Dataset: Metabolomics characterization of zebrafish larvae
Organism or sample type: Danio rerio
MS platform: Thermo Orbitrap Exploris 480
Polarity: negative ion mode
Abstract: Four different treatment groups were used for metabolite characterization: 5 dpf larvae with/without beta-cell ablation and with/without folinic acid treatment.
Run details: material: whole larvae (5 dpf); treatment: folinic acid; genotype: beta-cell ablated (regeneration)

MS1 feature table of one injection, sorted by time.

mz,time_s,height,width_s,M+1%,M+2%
871.560,298,4.7e5,30,57,-
127.001,298,8.7e4,51,-,-
293.151,298,8.2e4,22,-,-
109.986,299,9.7e4,78,-,-
103.015,299,8.8e4,5,-,-
155.010,299,8.7e4,14,-,-
323.062,299,8.5e4,12,-,-
129.019,300,5.9e5,43,7,-
162.021,300,4.6e5,13,-,-
116.929,300,4.4e5,5,-,-
117.027,300,1.2e5,14,-,-
354.048,300,7.3e4,12,-,-
171.066,301,3.9e5,20,-,-
875.562,301,1.5e5,26,-,-
888.575,301,1.1e5,8,48,-
257.206,301,6.7e4,20,-,-
161.017,303,6.2e4,16,-,-
99.009,304,4.3e5,5,-,-
116.929,307,4.2e5,5,-,-
245.114,307,6.6e4,19,-,-
134.047,308,5.5e5,20,-,-
109.041,308,2.0e5,28,-,-
112.988,308,1.5e5,21,-,-
227.104,309,1.1e5,23,-,-
143.046,309,1.0e5,18,-,-
220.065,309,9.8e4,25,-,-
116.929,311,4.3e5,7,-,-
79.030,311,5.0e5,3,-,-
192.990,311,7.8e4,14,-,-
135.025,313,7.1e4,7,-,-
172.958,313,1.3e5,29,-,-
143.039,313,1.3e5,18,-,-
107.054,313,1.2e5,14,-,-
293.052,314,1.5e5,13,-,-
99.030,314,1.2e5,18,-,-
180.013,314,6.9e4,15,-,-
291.099,315,9.9e4,24,-,-
200.019,315,6.6e4,14,-,-
302.057,315,6.2e4,12,-,-
143.033,315,4.6e5,18,-,-
181.072,315,1.2e5,17,-,-
452.105,315,6.1e4,9,-,-
116.929,316,4.5e5,4,-,-
89.024,316,3.7e5,2,-,-
171.008,316,3.0e5,16,-,-
235.046,316,2.8e5,39,-,-
136.028,316,1.7e5,16,-,-
173.005,316,1.3e5,18,-,-
104.025,317,4.1e5,93,6,-
171.043,317,7.4e4,16,-,-
744.566,317,4.0e5,35,-,-
833.544,317,7.3e4,35,-,-
747.565,318,1.7e5,49,-,-
180.034,318,1.2e5,14,-,-
222.044,318,6.4e4,25,-,-
204.022,318,6.1e4,16,-,-
239.079,321,8.2e4,19,-,-
182.075,321,5.9e4,17,-,-
92.035,322,4.3e5,3,-,-
99.009,322,3.0e5,30,-,-
178.072,322,2.3e5,20,-,-
589.176,322,2.5e5,13,27,-
195.087,322,7.2e4,20,-,-
352.043,322,7.0e4,13,-,-
252.063,323,1.1e5,18,-,-
761.581,323,1.0e5,24,-,-
290.072,323,7.8e4,14,-,-
261.128,324,1.8e5,17,-,-
330.061,324,1.3e5,18,-,-
281.036,324,1.2e5,18,-,-
141.989,324,1.2e5,14,-,-
394.099,324,7.5e4,11,-,-
279.039,324,4.0e5,17,-,-
745.569,324,1.7e5,37,-,-
748.568,324,1.5e5,20,35,-
103.015,324,9.4e4,22,-,-
215.073,324,9.3e4,9,-,-
89.007,325,2.1e5,16,-,-
216.053,325,7.0e4,18,-,-
825.547,326,3.2e5,18,-,-
73.030,326,3.3e5,14,-,-
347.110,326,8.9e4,13,-,-
314.208,326,7.5e4,20,-,-
270.040,327,6.0e4,12,-,-
244.066,328,1.7e5,20,-,-
192.053,328,1.4e5,26,-,-
225.063,328,1.3e5,12,-,-
294.038,328,1.3e5,22,-,-
422.114,328,8.7e4,21,-,-
305.070,328,8.3e4,15,-,-
533.175,328,7.3e4,17,-,-
247.045,328,6.2e4,14,-,-
334.097,328,5.9e4,17,-,-
79.030,328,6.8e5,7,5,-
254.087,328,6.5e5,21,-,-
201.058,328,2.6e5,13,-,-
290.063,328,2.1e5,20,-,-
529.155,328,1.3e5,16,-,-
253.083,328,1.3e5,19,-,-
286.068,328,1.2e5,20,-,-
137.986,328,9.3e4,41,-,-
297.059,328,6.4e4,5,-,-
118.016,328,6.1e4,36,-,-
103.036,328,6.0e4,12,-,-
116.929,329,4.2e5,28,-,-
89.021,329,9.1e4,3,-,-
299.075,329,8.2e4,25,-,-
344.118,330,1.4e5,15,-,-
236.099,330,1.3e5,8,-,-
286.127,330,1.2e5,21,-,-
236.050,330,7.5e4,10,-,-
218.068,330,7.1e4,23,-,-
236.063,330,3.4e5,26,-,-
532.174,330,2.9e5,18,-,-
838.560,330,2.4e5,12,65,-
826.553,330,1.6e5,43,-,-
200.061,330,9.1e4,9,-,-
236.054,330,9.0e4,10,-,-
471.149,332,3.2e5,19,-,-
95.025,332,2.7e5,19,-,-
281.051,332,2.0e5,24,-,-
235.060,332,1.4e5,26,-,-
91.029,332,1.1e5,21,-,-
410.095,332,6.7e4,25,-,-
115.021,332,6.4e4,21,-,-
272.056,333,3.2e5,26,13,-
333.094,333,2.8e5,18,-,-
289.068,333,2.3e5,20,-,-
236.104,333,1.0e5,23,-,-
135.042,333,7.8e4,20,-,-
236.066,334,2.9e5,23,-,-
91.031,334,1.1e5,13,-,-
187.042,334,4.3e5,19,-,-
307.067,334,1.1e5,37,-,-
868.570,334,9.3e4,16,66,-
141.019,334,8.4e4,6,-,-
90.028,335,5.3e5,21,-,-
326.111,335,3.0e5,18,-,-
186.046,335,1.3e5,22,-,-
103.015,335,1.1e5,7,-,-
827.558,335,7.6e4,10,-,-
844.562,335,7.2e4,16,-,-
894.586,335,7.1e4,9,50,-
469.134,335,6.6e4,13,-,-
88.004,336,4.9e5,10,-,-
824.544,336,3.8e5,33,-,-
89.028,336,1.6e5,16,-,-
300.092,336,1.2e5,19,-,-
89.028,336,1.1e5,3,-,-
235.109,336,6.3e4,15,-,-
244.985,336,6.2e4,17,-,-
348.092,336,1.6e5,20,-,-
495.147,336,1.3e5,9,-,-
274.053,336,1.2e5,27,-,-
297.092,336,9.8e4,19,-,-
263.041,336,9.5e4,19,-,-
141.020,336,7.6e4,26,-,-
410.133,336,6.6e4,14,-,-
161.009,336,6.5e4,20,-,-
120.032,337,2.6e5,8,-,-
304.067,337,2.3e5,24,-,-
89.021,337,1.1e5,7,-,-
103.004,337,1.0e5,63,-,-
472.152,337,8.3e4,19,-,-
227.059,337,6.8e4,23,-,-
252.074,338,1.1e5,20,-,-
457.134,338,7.2e4,18,-,-
399.128,339,4.5e5,20,-,-
300.193,339,1.3e5,15,-,-
190.052,340,1.1e5,24,-,-
318.082,340,6.7e4,21,-,-
88.004,340,4.7e5,6,-,-
264.074,340,1.9e5,23,-,-
327.114,340,7.2e4,16,-,-
737.496,340,6.9e4,24,-,-
190.044,340,6.5e4,16,-,-
172.958,341,1.6e5,4,-,-
172.044,341,1.2e5,20,-,-
400.131,341,1.0e5,18,-,-
797.544,341,1.0e5,30,-,-
236.054,341,7.3e4,3,-,-
89.028,342,8.4e4,12,-,-
104.025,343,3.5e5,13,9,-
103.015,343,1.2e5,11,-,-
91.031,343,7.8e4,11,-,-
102.010,344,2.4e5,30,-,-
309.095,344,6.2e4,21,-,-
164.058,344,2.8e5,28,-,-
388.112,344,2.0e5,9,-,-
736.492,344,1.7e5,28,-,-
163.039,344,1.4e5,25,-,-
160.038,344,7.5e4,4,-,-
253.050,344,6.5e4,18,-,-
256.095,345,1.8e5,25,-,-
423.138,345,1.1e5,12,26,-
108.020,345,6.5e4,18,-,-
238.065,346,6.7e4,35,-,-
116.929,347,3.7e5,3,-,-
293.151,347,1.4e5,19,-,-
397.116,347,8.8e4,10,-,-
